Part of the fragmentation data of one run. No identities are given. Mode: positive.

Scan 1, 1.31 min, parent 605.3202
59.0630 5
291.2302 8
385.2738 12
413.2640 6
447.2565 4
526.2925 17
573.3972 27
590.3298 4
590.4220 100
605.3146 34

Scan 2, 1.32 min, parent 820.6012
133.0860 5
177.1107 4
291.2329 6
385.2756 8
526.2909 13
573.3959 21
590.4219 86
605.3179 46
635.3817 10
820.5952 100

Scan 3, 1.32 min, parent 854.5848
133.0853 4
526.2924 9
573.3987 14
590.4205 49
605.3213 24
635.3826 8
820.5968 100
854.5770 48

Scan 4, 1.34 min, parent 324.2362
59.0513 19
115.0734 14
149.0233 100
173.1134 12
205.0890 48
271.1531 21
289.1967 25
307.2147 14
313.1407 23
313.1559 12
313.2255 24
319.1142 17
319.1587 30
319.1794 11

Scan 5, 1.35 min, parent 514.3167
184.0727 100
332.3302 29
496.3381 88

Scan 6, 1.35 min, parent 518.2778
88.1126 13
119.0865 6
146.9811 5
159.0646 13
184.0726 85
332.3323 30
381.2983 9
459.2470 6
478.3238 6
496.3412 100
514.3017 11
518.2761 5

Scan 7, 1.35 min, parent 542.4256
133.0868 19
159.0651 19
177.1121 9
184.0721 47
332.3311 30
371.2318 16
381.3063 16
441.3195 8
496.3413 99
514.3012 9
518.3207 29
518.3626 11
525.3929 16
542.4279 100

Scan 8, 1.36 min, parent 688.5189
133.0849 7
177.1115 5
184.0732 2
221.1379 2
247.2066 1
291.2305 2
403.2320 2
496.3417 3
503.3062 16
529.3732 12
542.4277 4
546.3994 31
671.4935 2
688.5193 100

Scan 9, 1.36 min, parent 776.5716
133.0850 6
177.1111 5
503.3058 8
546.3952 5
547.3288 19
591.3543 12
688.5187 49
732.5444 100
776.5714 89

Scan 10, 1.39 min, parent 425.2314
133.0647 6
341.2663 5
358.3686 34
400.3419 100
413.2592 18

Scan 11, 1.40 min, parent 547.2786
59.0633 6
119.0849 6
133.0849 8
165.0901 6
247.2049 6
291.2302 13
358.3661 9
359.2070 21
400.3415 26
485.3478 59
502.3056 15
502.3741 100
530.3765 28
547.2799 21

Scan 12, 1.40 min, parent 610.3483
184.0721 28
291.2338 8
292.2372 6
359.2062 12
400.3427 14
404.2367 5
485.3498 35
502.3153 8
502.3697 64
530.3770 31
547.2780 24
547.4014 100
610.3534 36

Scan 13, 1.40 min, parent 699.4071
184.0735 43
358.3693 4
359.2055 11
400.3422 16
404.2378 4
485.3432 31
502.3058 7
502.3721 67
530.3761 32
547.2755 24
547.4039 100
610.3530 55
699.4078 56

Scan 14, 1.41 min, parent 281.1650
121.0269 7
122.0328 8
123.0319 7
149.0234 64
150.0257 75
151.0273 100
207.0916 18

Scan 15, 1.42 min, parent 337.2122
59.0626 100
149.0223 11
150.0262 19
151.0287 18
207.0922 9
279.0990 5
281.1581 4
317.1148 33
337.2084 7

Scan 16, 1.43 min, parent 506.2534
105.0700 17
249.1104 14
291.2295 12
315.1823 62
317.1138 12
369.1699 13
437.3487 16
441.3231 91
447.1664 29
454.1678 23
454.3748 28
458.3467 100
489.2307 77
506.2483 16

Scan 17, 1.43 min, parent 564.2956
119.0845 75
133.0643 17
249.1118 11
279.1223 13
315.1806 18
369.1661 8
413.1920 16
441.3169 28
447.1679 12
454.1606 9
458.3497 36
489.2253 40
547.2668 100
564.2938 37

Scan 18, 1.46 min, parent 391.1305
149.0227 84
167.0320 11
195.1218 4
279.1543 4
286.1747 5
301.1388 100
303.1819 4
304.1917 8
349.2911 7
366.2641 10
366.3058 5
369.2032 8
369.2918 4

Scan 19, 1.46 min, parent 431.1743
149.0223 99
167.0321 12
279.1579 7
286.1724 7
301.1385 100
304.1798 6
335.1804 6
349.2894 10
366.2621 10
369.2264 12
375.1000 7
391.1263 10
391.2817 20
431.1742 47

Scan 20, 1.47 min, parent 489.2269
301.1431 13
431.1741 14
437.1928 100
489.2275 6

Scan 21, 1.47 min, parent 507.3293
301.1403 7
364.2935 3
431.1737 9
437.1906 79
437.2708 3
489.2298 9
489.3108 3
490.2311 14
505.2275 10
507.3275 100

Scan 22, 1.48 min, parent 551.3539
301.1417 14
431.1768 5
437.1917 37
490.2294 9
507.3277 100
551.3535 56

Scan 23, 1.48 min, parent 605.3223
59.0634 9
247.2064 4
291.2318 7
301.1405 23
437.1911 7
447.2588 6
507.3298 18
551.3542 25
573.3976 29
579.3669 7
590.4274 100
605.3187 64

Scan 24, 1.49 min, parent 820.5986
551.3547 6
573.4037 8
590.4236 29
605.3196 30
605.4202 61
649.4460 100
820.5869 54

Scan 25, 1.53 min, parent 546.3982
133.0854 6
184.0734 80
291.2298 4
327.2027 24
403.2298 6
495.3874 6
496.3395 15
504.3487 5
512.4175 73
522.3562 100
529.3748 24
546.3990 71

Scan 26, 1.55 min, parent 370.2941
121.0665 8
129.0700 4
142.0776 26
157.1010 100
165.0908 6
203.1051 9
203.1423 15
227.1275 27
329.2575 4
335.1253 13
335.2570 5
346.2736 45
346.3213 5
370.2892 6

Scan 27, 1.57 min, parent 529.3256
313.2779 4
459.2488 48
468.3887 6
502.3733 6
517.3708 26
518.3226 100
529.3286 8

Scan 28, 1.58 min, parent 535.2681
59.0630 19
459.2477 36
468.3876 4
517.3686 15
518.3207 100
529.3235 10
533.3467 93
535.2747 45

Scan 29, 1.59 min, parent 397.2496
59.0624 100
119.0838 14
133.0669 17
133.0955 16
207.1090 7
231.1620 19
361.3181 9
382.1650 50
382.1896 21
382.2432 26
382.2652 14
382.2922 25
382.3280 7
397.2515 41

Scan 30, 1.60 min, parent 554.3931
184.0736 20
237.1623 24
279.1234 15
309.1324 13
313.2679 16
315.1804 23
441.3202 46
445.1842 36
445.2911 14
454.2941 44
458.3432 45
496.3377 100
533.2866 90
550.3153 58

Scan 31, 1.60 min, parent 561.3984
59.0629 5
184.0712 6
237.1613 3
313.2727 3
315.1784 3
441.3203 6
445.1863 4
454.2975 4
458.3469 9
478.3264 3
496.3358 30
533.2965 9
550.3134 8
561.3962 100

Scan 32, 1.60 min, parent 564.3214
88.1130 4
458.3419 4
496.3420 16
533.2879 6
550.3207 5
561.2949 11
561.3961 100
564.3211 7

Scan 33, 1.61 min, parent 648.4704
415.2496 10
459.2774 17
600.4620 54
621.3981 26
627.4606 4
644.4908 100
648.4644 12

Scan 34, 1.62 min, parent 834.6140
133.0866 5
591.3524 16
600.4657 10
621.3939 5
635.3809 5
644.4925 22
648.4731 4
790.5869 100
834.6119 73

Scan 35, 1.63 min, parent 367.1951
56.9668 3
59.0625 2
88.1122 23
89.1168 10
102.0626 1
119.0165 2
133.0662 1
255.0881 2
267.0876 2
279.0895 5
307.2571 1
349.2675 2
367.1927 100

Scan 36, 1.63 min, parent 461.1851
301.1400 15
366.2635 6
367.1923 100
367.2724 11
383.1840 5
383.3290 50
433.1426 8

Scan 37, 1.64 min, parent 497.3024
104.1066 8
184.0725 51
185.0762 16
367.1961 11
383.3286 6
461.2142 5
473.2622 37
473.3445 100
479.3313 16
489.3164 78

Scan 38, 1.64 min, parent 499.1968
184.0719 21
185.0747 6
457.1460 19
473.2620 8
473.3456 24
479.3340 8
489.3191 17
497.3420 100
499.1963 63

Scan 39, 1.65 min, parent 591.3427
59.0631 16
149.0220 37
184.0725 15
205.0865 28
279.1584 67
421.2045 15
497.3426 25
499.1972 24
510.3539 100
534.3456 44
534.4192 25
557.2941 81
574.3248 44
591.3398 74

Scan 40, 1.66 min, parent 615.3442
59.0619 30
205.0825 16
279.1583 39
421.2010 16
423.2199 16
510.3531 73
534.3355 13
534.3651 12
534.4159 22
557.2908 58
574.3179 25
574.3930 10
591.3421 78
615.3443 100

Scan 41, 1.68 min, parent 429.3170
133.0844 4
177.1115 3
195.1215 3
239.1487 57
314.3431 7
407.3370 34
424.3628 52
429.3185 100

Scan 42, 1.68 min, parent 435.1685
229.0008 5
239.1474 19
407.3370 14
424.3620 23
429.3184 100
435.1706 8

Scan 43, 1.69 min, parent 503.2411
59.0627 5
119.0852 5
184.0726 29
239.1483 4
407.3387 6
424.3630 12
429.3196 41
435.1719 5
478.3242 6
496.3406 100
503.2400 8

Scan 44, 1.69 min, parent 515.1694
133.0850 5
177.1124 5
184.0734 4
327.2007 44
495.3900 13
496.3386 10
512.4160 100
515.1749 12

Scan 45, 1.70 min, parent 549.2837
59.0626 6
184.0727 33
327.2033 7
504.3432 8
512.4106 32
515.1666 5
522.3557 100
549.2819 25

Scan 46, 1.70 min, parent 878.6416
133.0852 4
177.1106 4
459.2793 26
522.3535 9
658.5096 100
679.4117 4
878.6405 52

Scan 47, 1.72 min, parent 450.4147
88.1132 5
195.1234 34
363.3122 38
380.3397 15
385.2907 100

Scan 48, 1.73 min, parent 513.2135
165.0306 11
183.0421 16
229.0013 44
283.1759 7
328.2041 8
379.1102 15
435.1683 100
451.3633 6
457.1468 47
468.3882 34
477.2165 26
491.2366 17
496.3890 6
513.2122 20

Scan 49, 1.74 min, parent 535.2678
59.0630 34
146.9809 7
229.0024 5
327.2906 14
435.1667 20
457.1516 16
468.3900 7
473.2642 30
477.2187 10
513.2145 8
513.4188 13
532.3347 100
535.2680 70

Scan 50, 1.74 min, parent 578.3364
88.1134 5
327.2937 10
435.1689 19
457.1497 15
468.3857 5
473.2632 31
477.2109 5
496.3951 5
513.2131 9
513.4135 7
518.2563 6
532.3342 100
535.2677 93
578.3435 18

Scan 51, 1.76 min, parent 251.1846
59.0522 100
121.0294 42
127.0524 28
127.0804 24
146.1192 16
149.0173 68
155.0486 24
163.0758 83
197.0890 18
197.1070 57
239.0898 20
239.1379 27
239.1552 40
251.1853 55

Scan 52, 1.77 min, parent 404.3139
133.0644 30
205.1230 50
283.2631 92
305.2466 16
311.1937 12
323.2531 11
337.3184 15
344.2045 22
355.1964 22
355.2858 22
372.3483 100
372.3803 11
387.2588 12
387.3046 12

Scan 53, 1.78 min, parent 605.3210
59.0624 4
184.0738 7
413.1971 6
433.2720 6
435.1690 4
480.3305 4
492.3410 100
533.2887 7
547.2722 5
550.2960 23
564.3126 11
564.3661 7
605.3242 9

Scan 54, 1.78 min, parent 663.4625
413.2006 3
433.2723 3
436.1696 4
492.3440 53
533.2805 3
550.2950 12
550.3425 4
564.3208 6
564.3698 3
605.3190 8
605.3444 3
605.4147 5
620.4395 63
663.4619 100

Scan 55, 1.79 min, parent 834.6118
591.3533 14
620.4402 5
663.4622 18
790.5879 100
834.6120 28

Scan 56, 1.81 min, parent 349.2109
133.0862 6
151.0961 100
319.2841 43
322.2734 17
336.1281 7
336.3105 26
349.2122 40

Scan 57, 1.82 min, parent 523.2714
59.0626 7
124.9994 7
184.0727 100
327.2892 6
492.3442 18
510.3549 73
523.2712 12

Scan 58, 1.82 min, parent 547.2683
119.0848 5
184.0718 51
327.2882 6
492.3418 22
510.3552 100
523.2731 35
523.3546 23

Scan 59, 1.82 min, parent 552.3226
88.1121 16
184.0730 33
492.3454 28
510.3538 100
523.2685 39
523.3547 26
547.2687 5
547.3715 8
552.3203 19

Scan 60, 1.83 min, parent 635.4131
133.0849 6
177.1113 6
371.2268 38
512.3554 4
570.4571 100
635.4097 28

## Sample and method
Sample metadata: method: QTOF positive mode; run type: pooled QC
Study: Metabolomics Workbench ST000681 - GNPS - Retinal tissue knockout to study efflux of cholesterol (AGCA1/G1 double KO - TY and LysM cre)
